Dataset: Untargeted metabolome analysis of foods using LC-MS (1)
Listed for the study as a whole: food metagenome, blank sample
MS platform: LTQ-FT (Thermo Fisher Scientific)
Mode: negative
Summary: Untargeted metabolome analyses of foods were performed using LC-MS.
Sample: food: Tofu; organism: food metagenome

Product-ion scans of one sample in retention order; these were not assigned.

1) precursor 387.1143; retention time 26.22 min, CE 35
MAJOR, > 20 %: 341.1898

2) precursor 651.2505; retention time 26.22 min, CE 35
MAJOR, > 20 %: 616.3010 580.3364 555.1758 545.3205 486.2512
MODERATE, 5–20 %: 633.4730 607.0718 605.9429 605.0087 589.3865 447.7257 353.8506 265.1929

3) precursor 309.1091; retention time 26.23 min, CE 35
MAJOR, > 20 %: 291.1800 128.0063
MODERATE, 5–20 %: 272.9810 271.0105 264.9993 263.0115 146.0413
MINOR, ≤ 5 %: 225.1690

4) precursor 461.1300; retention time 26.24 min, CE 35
MAJOR, > 20 %: 443.1454 417.2734 415.1458 364.7385 286.1566 167.0675
MODERATE, 5–20 %: 441.8459 425.2905 424.3973 415.8814 382.9969 331.2628 329.2698 318.2787 289.2686 280.7866 178.9902 151.9552

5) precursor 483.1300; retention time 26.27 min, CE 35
MAJOR, > 20 %: 303.1130 285.0727 241.0418
MODERATE, 5–20 %: 465.2023 464.5456 368.1606 318.1736 259.1115 197.2145 187.1624 143.9535
MINOR, ≤ 5 %: 215.0835

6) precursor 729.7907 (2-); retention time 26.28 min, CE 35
MAJOR, > 20 %: 713.5342 712.9001 704.0732 697.4462 696.6805 688.1493 648.8724 633.0676
MODERATE, 5–20 %: 699.5088 690.8251 674.9875 665.8788 649.6259 637.0143 624.1932 600.8496 568.5082 544.8552

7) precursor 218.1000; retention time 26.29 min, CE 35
MAJOR, > 20 %: 87.9278
MODERATE, 5–20 %: 146.1055

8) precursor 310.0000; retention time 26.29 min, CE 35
MAJOR, > 20 %: 266.0201 263.9949
MODERATE, 5–20 %: 292.0735 291.1477 127.9999

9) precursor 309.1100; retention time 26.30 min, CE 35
MAJOR, > 20 %: 291.1980 128.0031
MODERATE, 5–20 %: 273.0574 271.0900 265.1577 263.0875 237.9839 225.0641 216.0291 147.0066 145.9528
MINOR, ≤ 5 %: 218.9793

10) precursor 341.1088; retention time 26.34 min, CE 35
MAJOR, > 20 %: 294.8666 178.9828 143.0019 118.8636
MODERATE, 5–20 %: 322.8618 297.1576 279.7239 249.0857 161.0452 130.9184 113.0647
MINOR, ≤ 5 %: 280.8779

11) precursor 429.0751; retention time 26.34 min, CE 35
MAJOR, > 20 %: 385.0751 383.1604
MODERATE, 5–20 %: 400.9419 264.0777

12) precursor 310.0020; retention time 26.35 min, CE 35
MAJOR, > 20 %: 266.0220 263.9684
MODERATE, 5–20 %: 291.2276 128.0115

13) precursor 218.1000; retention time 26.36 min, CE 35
MAJOR, > 20 %: 87.9834
MODERATE, 5–20 %: 146.1176

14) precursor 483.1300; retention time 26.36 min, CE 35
MAJOR, > 20 %: 465.0290 303.1350 241.0974
MODERATE, 5–20 %: 437.0630 285.1382 259.1481 187.0487

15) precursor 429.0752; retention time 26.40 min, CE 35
MAJOR, > 20 %: 385.1172 383.1152
MODERATE, 5–20 %: 400.9182 264.0247

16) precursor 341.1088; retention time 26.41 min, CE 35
MAJOR, > 20 %: 178.9964 161.0549 143.0015 118.9347 112.9539
MODERATE, 5–20 %: 297.1516 295.0199

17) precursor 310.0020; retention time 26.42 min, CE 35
MAJOR, > 20 %: 266.0839 264.0538
MODERATE, 5–20 %: 291.3041 272.0492 127.8995

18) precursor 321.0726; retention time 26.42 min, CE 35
MAJOR, > 20 %: 303.0958 259.1144
MODERATE, 5–20 %: 285.0958 276.9848 205.9948 187.0338 174.0369 162.0763
MINOR, ≤ 5 %: 241.1217 214.9446 204.8338 190.9698 114.9015

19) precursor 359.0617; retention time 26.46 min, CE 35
MAJOR, > 20 %: 341.1270 191.0305
MODERATE, 5–20 %: 172.9906 146.9357 128.9574
MINOR, ≤ 5 %: 209.0682

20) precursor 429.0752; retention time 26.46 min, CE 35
MAJOR, > 20 %: 383.2011
MODERATE, 5–20 %: 400.9041 385.0796 264.0817
MINOR, ≤ 5 %: 411.1787

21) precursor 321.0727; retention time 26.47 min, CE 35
MAJOR, > 20 %: 303.1578 287.2018 259.1772 206.0025 205.1939 188.1744 187.0869 173.9439
MODERATE, 5–20 %: 284.9593 262.1125 248.1252 241.2287 162.0927 132.0306 115.0325
MINOR, ≤ 5 %: 275.0802 214.9920 143.1706

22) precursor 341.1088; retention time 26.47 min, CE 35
MAJOR, > 20 %: 295.0244 179.0020 160.9425 143.1142
MODERATE, 5–20 %: 297.1888 281.0911 278.2429 225.9550 130.8991 119.0610 112.8433
MINOR, ≤ 5 %: 229.0754 125.0536 100.9983

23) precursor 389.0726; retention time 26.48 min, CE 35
MAJOR, > 20 %: 371.1662 190.9738
MODERATE, 5–20 %: 343.2167 273.1440 173.0218 147.1683
MINOR, ≤ 5 %: 353.2805 226.1705 128.9193

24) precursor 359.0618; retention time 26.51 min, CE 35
MAJOR, > 20 %: 341.1978 190.9903
MODERATE, 5–20 %: 172.8627 147.0468

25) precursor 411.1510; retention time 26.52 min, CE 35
MAJOR, > 20 %: 367.2309 309.0703 267.2535 248.9896
MODERATE, 5–20 %: 393.0896 365.1996 349.0861 307.1212 306.1650 282.2417 240.9965 225.1012 202.1320 169.1187 124.9736
MINOR, ≤ 5 %: 368.7045 246.1270 213.0431

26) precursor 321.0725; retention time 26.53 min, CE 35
MAJOR, > 20 %: 303.0928 259.0897 206.1327 173.9945
MODERATE, 5–20 %: 285.0199 277.2132 241.0584 204.8478 187.8701 187.0751
MINOR, ≤ 5 %: 132.0397

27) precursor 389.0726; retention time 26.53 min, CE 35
MAJOR, > 20 %: 343.0307 190.9857
MODERATE, 5–20 %: 371.0631 147.0287
MINOR, ≤ 5 %: 344.7067 241.2519

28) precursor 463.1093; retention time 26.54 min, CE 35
MAJOR, > 20 %: 445.1559 331.1072
MODERATE, 5–20 %: 417.1707 193.0756 167.9464 166.8979 149.9747
MINOR, ≤ 5 %: 313.2301 178.9637 168.9306

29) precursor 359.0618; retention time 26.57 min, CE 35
MAJOR, > 20 %: 341.0153 190.9410
MODERATE, 5–20 %: 172.8753 147.0091
MINOR, ≤ 5 %: 129.0059

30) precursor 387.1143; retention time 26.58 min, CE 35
MAJOR, > 20 %: 341.1588

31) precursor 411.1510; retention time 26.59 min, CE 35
MAJOR, > 20 %: 367.1609 309.0585 267.2234 249.1367
MODERATE, 5–20 %: 393.1534 388.0734 375.2404 365.2231 349.2485 282.1445 264.1410 241.1494 125.0244

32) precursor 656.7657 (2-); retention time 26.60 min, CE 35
MAJOR, > 20 %: 1032.5973 648.0237 640.4431 639.8032 635.9380 634.9868 625.8566 607.0137 606.2867 490.5806
MODERATE, 5–20 %: 631.3613 618.6624 617.8156 609.2499 597.4478 588.3356 532.9208 515.8323

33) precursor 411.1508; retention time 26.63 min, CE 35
MAJOR, > 20 %: 367.1391 309.1129 267.2084 249.1341
MODERATE, 5–20 %: 365.2298 349.0654 168.9726 125.0698
MINOR, ≤ 5 %: 375.1616 241.2237 220.0769

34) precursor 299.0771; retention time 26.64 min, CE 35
MAJOR, > 20 %: 136.9081
MODERATE, 5–20 %: 263.9489 184.0067
MINOR, ≤ 5 %: 281.0690

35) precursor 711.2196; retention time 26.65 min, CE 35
MAJOR, > 20 %: 665.2944
MODERATE, 5–20 %: 701.4737 693.8746 689.3431 681.0870 675.3004 667.1010 664.6415 549.2250 546.1313 382.3286 361.2405
MINOR, ≤ 5 %: 680.3011 553.6331

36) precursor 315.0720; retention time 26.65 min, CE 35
MAJOR, > 20 %: 152.9742 151.9496
MODERATE, 5–20 %: 298.2667 225.0840 165.0479 108.9715
MINOR, ≤ 5 %: 279.1555 270.8200 266.7986 195.1604

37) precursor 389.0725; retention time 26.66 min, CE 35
MAJOR, > 20 %: 371.0794 190.9414
MODERATE, 5–20 %: 343.2196 209.0917 173.0584 147.0089 128.8780
MINOR, ≤ 5 %: 327.0061

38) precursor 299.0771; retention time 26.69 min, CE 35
MAJOR, > 20 %: 136.9771
MINOR, ≤ 5 %: 184.1421

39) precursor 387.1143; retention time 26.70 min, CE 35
MAJOR, > 20 %: 341.1934

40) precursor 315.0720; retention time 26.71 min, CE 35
MAJOR, > 20 %: 153.0066 151.9707
MODERATE, 5–20 %: 281.2066 270.9852 237.1649 225.1923 194.9248 165.0782 163.0247 151.1651
MINOR, ≤ 5 %: 207.0285

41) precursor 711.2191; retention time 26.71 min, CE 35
MAJOR, > 20 %: 692.8266 689.1243 665.3032 649.6497 579.7946 575.5655 565.1407 544.2109 532.9912
MODERATE, 5–20 %: 693.4605 568.9747 547.0492 491.2945 392.0538 385.4379 249.1774

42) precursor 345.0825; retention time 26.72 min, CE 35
MAJOR, > 20 %: 299.1126
MINOR, ≤ 5 %: 327.1147

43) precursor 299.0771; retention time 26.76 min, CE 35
MAJOR, > 20 %: 136.9776
MODERATE, 5–20 %: 253.0882

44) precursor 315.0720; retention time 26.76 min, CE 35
MAJOR, > 20 %: 153.0107 151.9335
MODERATE, 5–20 %: 225.0695 164.9517 163.0975 151.1392 108.9756
MINOR, ≤ 5 %: 237.1423 181.1469 107.9921

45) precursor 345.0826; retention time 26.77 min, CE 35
MAJOR, > 20 %: 299.1184
MINOR, ≤ 5 %: 327.1527 300.9239 137.0799

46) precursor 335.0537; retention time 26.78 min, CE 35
MAJOR, > 20 %: 316.9786 299.2012 136.9521
MODERATE, 5–20 %: 290.9076 288.7995 275.0970 248.9909 196.9195 188.0202
MINOR, ≤ 5 %: 273.2472

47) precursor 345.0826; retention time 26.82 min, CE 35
MAJOR, > 20 %: 299.1670
MINOR, ≤ 5 %: 327.0938

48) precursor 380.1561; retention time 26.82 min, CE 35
MAJOR, > 20 %: 362.2541 308.1628 290.1920 146.0869
MODERATE, 5–20 %: 318.1986
MINOR, ≤ 5 %: 334.3721 218.1007

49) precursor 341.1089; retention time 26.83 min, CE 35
MAJOR, > 20 %: 296.9901 179.0365 160.9615 142.9079 118.9850 113.0569
MODERATE, 5–20 %: 323.0200 305.0308 295.0461 259.0029 244.9252 234.9491 160.0492 130.8334 101.0961
MINOR, ≤ 5 %: 303.2943 297.9467 145.0145

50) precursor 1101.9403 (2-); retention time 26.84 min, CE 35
MAJOR, > 20 %: 1989.7279 1075.9473
MODERATE, 5–20 %: 1084.9829 1084.1121 1067.1879 1059.9922 853.3052
MINOR, ≤ 5 %: 1035.6591

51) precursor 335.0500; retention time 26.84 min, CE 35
MAJOR, > 20 %: 317.1339 299.0572 136.9800
MODERATE, 5–20 %: 271.8897

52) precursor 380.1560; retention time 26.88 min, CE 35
MAJOR, > 20 %: 362.2963 308.1990 145.9743
MODERATE, 5–20 %: 290.1873
MINOR, ≤ 5 %: 263.1336

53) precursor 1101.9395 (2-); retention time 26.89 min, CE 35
MAJOR, > 20 %: 1085.0673 1084.2521 1076.1879 1067.2827 1060.6165 1059.9008 853.3656
MODERATE, 5–20 %: 1900.0457 1332.4829 1298.5151 1266.4587 1069.2184 1068.2162 1063.0919 1058.8356 1044.7974 1035.5596 871.3340

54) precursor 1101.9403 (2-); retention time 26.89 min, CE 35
MAJOR, > 20 %: 1084.7288 1083.9274 1075.9603 1068.9625 1067.1929 1059.9888 871.4899 853.3729
MODERATE, 5–20 %: 1997.4573 1966.8309 1332.3854 1298.5087 1266.6188 1075.0629 1050.9890 1044.4594 1035.3490 1027.6365

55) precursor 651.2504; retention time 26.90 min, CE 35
MAJOR, > 20 %: 629.7393 625.8680 619.5613 615.1589 605.1859 501.3922 443.4539 376.2004
MODERATE, 5–20 %: 607.6307 605.9036 592.2826 586.2242 576.5515 485.9757 447.8370 432.2234 320.3787 309.1722

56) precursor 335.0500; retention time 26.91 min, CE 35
MAJOR, > 20 %: 317.1392 299.0971 136.9833
MINOR, ≤ 5 %: 297.1774 231.0312

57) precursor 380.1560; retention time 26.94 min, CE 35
MAJOR, > 20 %: 362.1811 308.2064 145.9993
MODERATE, 5–20 %: 290.1500 218.1061

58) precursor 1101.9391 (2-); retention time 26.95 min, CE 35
MAJOR, > 20 %: 1973.7488 1085.5771 1084.7041 1084.0726 1076.4932 1075.8516 1069.3026 1067.3145 1060.4337 1059.6560 1051.1362 853.3789
MODERATE, 5–20 %: 1333.5497 1332.4705 1299.5469 1298.4492 1044.8264 871.5184

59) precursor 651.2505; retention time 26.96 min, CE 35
MAJOR, > 20 %: 633.3386 605.0336 567.1370 443.3108
MODERATE, 5–20 %: 636.0134 634.6864 619.2868 614.6636 594.1669 554.8625 517.0848 514.4802 495.1677 457.3783 411.0618 351.0027 279.9193 273.2031

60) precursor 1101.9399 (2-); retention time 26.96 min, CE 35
MAJOR, > 20 %: 1987.7164 1332.5028 1298.6051 1084.1912 1075.8394 1069.0382 1067.1033 1060.1167 853.4977
MODERATE, 5–20 %: 1280.5750 1266.6592 1085.0613 1058.1213 1051.2759 1044.3319 1035.5784 1027.3939 871.6405

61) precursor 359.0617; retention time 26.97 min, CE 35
MAJOR, > 20 %: 341.1286 190.9966
MODERATE, 5–20 %: 209.2446 172.9373 146.9122

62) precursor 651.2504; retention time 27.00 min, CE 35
MAJOR, > 20 %: 604.9199 544.3781 443.2980
MODERATE, 5–20 %: 620.0728 615.1547 606.0767 545.3336 485.3444 320.0963
MINOR, ≤ 5 %: 632.9535 389.0024 376.0132

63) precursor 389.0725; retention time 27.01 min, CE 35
MAJOR, > 20 %: 371.0984 191.0609
MODERATE, 5–20 %: 172.9640 146.9734
MINOR, ≤ 5 %: 343.2084 209.1414

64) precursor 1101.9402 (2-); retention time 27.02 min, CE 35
MAJOR, > 20 %: 1085.1699 1084.2032 1076.6169 1075.8918 1069.1945 1067.2007 1060.2871 853.3995
MODERATE, 5–20 %: 1333.5221 1332.5243 1298.5898 1266.5537 1068.1978 1058.9784 1051.4863 1028.0889 871.5350 854.4935

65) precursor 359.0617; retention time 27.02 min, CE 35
MAJOR, > 20 %: 341.1399 191.0586
MODERATE, 5–20 %: 313.1020 172.9534 128.9751
MINOR, ≤ 5 %: 147.0784

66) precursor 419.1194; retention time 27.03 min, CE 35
MAJOR, > 20 %: 391.3211 293.1847 202.9874 161.0011
MODERATE, 5–20 %: 401.2805 383.3195 375.8197 375.1974 374.2359 373.2126 351.9641 345.6702 344.8788 335.1279 286.9064 191.2040 142.9927 124.9781

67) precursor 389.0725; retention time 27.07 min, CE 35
MAJOR, > 20 %: 371.0360 191.0638
MODERATE, 5–20 %: 342.9523 208.9212 172.9876 146.9300 128.9110

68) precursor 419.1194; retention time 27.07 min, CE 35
MAJOR, > 20 %: 401.1183 374.9064 373.0424 293.0109 203.1033 191.0784 161.0167
MODERATE, 5–20 %: 389.2611 357.0070 335.0471 332.3100 329.2523 256.9054 221.2511 184.9668 167.1968 148.9777 146.0487

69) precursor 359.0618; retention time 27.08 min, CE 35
MAJOR, > 20 %: 341.1324 191.0361
MODERATE, 5–20 %: 312.9120 209.0170 172.8575 146.9052 129.0253
MINOR, ≤ 5 %: 315.1087

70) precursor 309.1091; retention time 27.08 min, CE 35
MAJOR, > 20 %: 291.0885 128.0228
MODERATE, 5–20 %: 179.9528

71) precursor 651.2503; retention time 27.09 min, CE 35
MAJOR, > 20 %: 633.8504 606.1558 590.1951 570.0450
MODERATE, 5–20 %: 615.5588 563.8854 562.6611 546.6230 522.6218 461.2770 444.4417 348.1520 342.0743 320.0027 316.0212 284.8877

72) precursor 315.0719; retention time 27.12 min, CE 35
MAJOR, > 20 %: 153.0104 151.9082
MODERATE, 5–20 %: 225.1477 184.0811 165.0461 162.9721 150.8835 109.0186
MINOR, ≤ 5 %: 195.0128 108.0277

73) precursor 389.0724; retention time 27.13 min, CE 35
MAJOR, > 20 %: 191.0059
MODERATE, 5–20 %: 371.1383 172.9816 146.9038
MINOR, ≤ 5 %: 343.1729 129.0099

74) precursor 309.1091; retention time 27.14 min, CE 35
MAJOR, > 20 %: 291.1833 128.0042
